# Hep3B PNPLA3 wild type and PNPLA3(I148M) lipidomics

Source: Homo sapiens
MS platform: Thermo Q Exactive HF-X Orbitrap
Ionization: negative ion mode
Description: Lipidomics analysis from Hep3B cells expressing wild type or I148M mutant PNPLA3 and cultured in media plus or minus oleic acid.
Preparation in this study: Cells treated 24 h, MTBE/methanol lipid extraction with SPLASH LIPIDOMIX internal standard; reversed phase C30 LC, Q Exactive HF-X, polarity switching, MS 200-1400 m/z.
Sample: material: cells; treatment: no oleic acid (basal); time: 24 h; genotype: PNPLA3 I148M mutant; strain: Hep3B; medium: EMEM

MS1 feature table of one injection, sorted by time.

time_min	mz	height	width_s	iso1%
21.83	460.943	4.0e4	16	-
21.83	525.490	3.7e4	11	-
21.84	481.463	3.5e5	199	38
21.84	509.494	2.7e5	49	-
21.84	705.713	1.3e5	18	-
21.84	719.729	1.1e5	13	43
21.84	733.744	1.0e5	14	48
21.84	566.560	6.1e4	17	-
21.84	804.577	5.8e4	27	-
21.84	789.807	5.5e4	12	55
21.84	615.503	3.8e4	20	-
21.84	1123.936	3.8e4	13	-
21.86	402.985	2.1e5	28	11
21.86	334.997	2.0e5	29	-
21.86	647.466	4.5e4	28	-
21.87	240.928	4.6e4	16	-
21.87	803.823	4.3e4	24	67
21.88	439.416	2.8e5	200	-
21.88	537.525	2.1e5	18	44
21.88	551.541	1.7e5	21	-
21.88	510.497	1.1e5	26	-
21.88	496.482	9.0e4	17	-
21.88	498.153	7.4e4	15	-
21.88	524.513	7.2e4	37	-
21.88	308.916	6.8e4	28	-
21.88	761.776	6.5e4	22	-
21.88	486.997	6.4e4	15	-
21.88	706.716	5.8e4	15	-
21.88	817.838	4.6e4	48	-
21.88	465.431	3.9e4	20	-
21.88	1097.919	3.8e4	19	-
21.88	1124.939	3.7e4	9	-
21.90	442.894	1.4e5	16	-
21.90	333.938	8.5e4	15	-
21.90	224.880	6.4e4	27	-
21.90	525.471	4.7e4	75	-
21.90	1013.877	4.5e4	10	-
21.90	600.930	3.9e4	11	-
21.90	324.968	3.8e4	12	-
21.90	624.868	3.7e4	20	-
21.91	510.881	9.6e4	16	-
21.91	249.036	8.9e4	10	-
21.91	248.980	5.4e4	40	-
21.93	296.892	6.2e4	14	-
21.93	248.936	5.5e4	4	-
21.93	248.990	5.1e4	18	-
21.93	596.918	3.9e4	16	-
21.94	280.898	4.6e4	19	-
21.96	410.951	6.6e4	29	-
21.96	556.880	4.1e4	16	-
21.98	504.936	3.2e5	16	9
21.98	274.977	1.9e5	75	-
21.98	286.027	1.3e5	17	-
21.98	250.109	8.2e4	9	-
21.98	214.388	7.0e4	19	-
21.98	273.980	6.5e4	12	-
21.98	348.954	6.1e4	82	-
21.98	528.931	4.2e4	14	-
21.98	215.128	4.1e4	95	-
21.99	536.884	1.7e5	17	-
21.99	204.970	9.9e4	15	-
21.99	247.819	7.1e4	8	-
22.00	326.187	4.4e4	30	-
22.00	546.927	4.0e4	15	-
22.02	572.924	6.6e4	54	-
22.02	367.961	3.9e4	16	-
22.02	285.207	3.8e4	69	-
22.02	369.965	3.7e4	40	-
22.03	249.029	9.8e4	12	-
22.03	430.069	6.2e4	44	-
22.05	407.169	4.7e4	42	-
22.05	272.019	4.1e4	24	-
22.06	352.988	3.7e4	26	-
22.08	473.282	4.9e4	22	-
22.11	839.619	3.9e4	19	-
22.12	677.542	4.2e4	16	-
22.12	297.059	3.8e4	73	-
22.12	443.062	3.7e4	45	-
22.15	777.634	7.7e4	14	-
22.15	649.511	4.0e4	24	-
22.17	1096.857	4.8e4	14	-
22.17	657.474	4.4e4	17	-
22.18	793.629	1.9e5	14	52
22.18	859.587	1.5e5	16	66
22.18	844.595	4.2e4	11	-
22.18	685.506	3.6e4	25	-
22.20	770.575	4.2e4	10	-
22.22	711.654	3.8e4	22	-
22.23	248.890	1.2e5	20	-
22.23	720.733	4.2e4	25	-
22.23	673.481	3.7e4	8	-
22.25	567.536	3.8e4	24	-
22.25	625.578	3.8e4	45	-
22.25	303.914	3.7e4	54	-
22.25	537.901	3.7e4	25	-
22.28	364.879	5.4e4	15	-
22.31	844.595	3.8e4	4	-
22.35	249.035	1.1e5	14	-
22.35	311.223	3.6e4	77	-
22.37	241.996	9.0e4	6	-
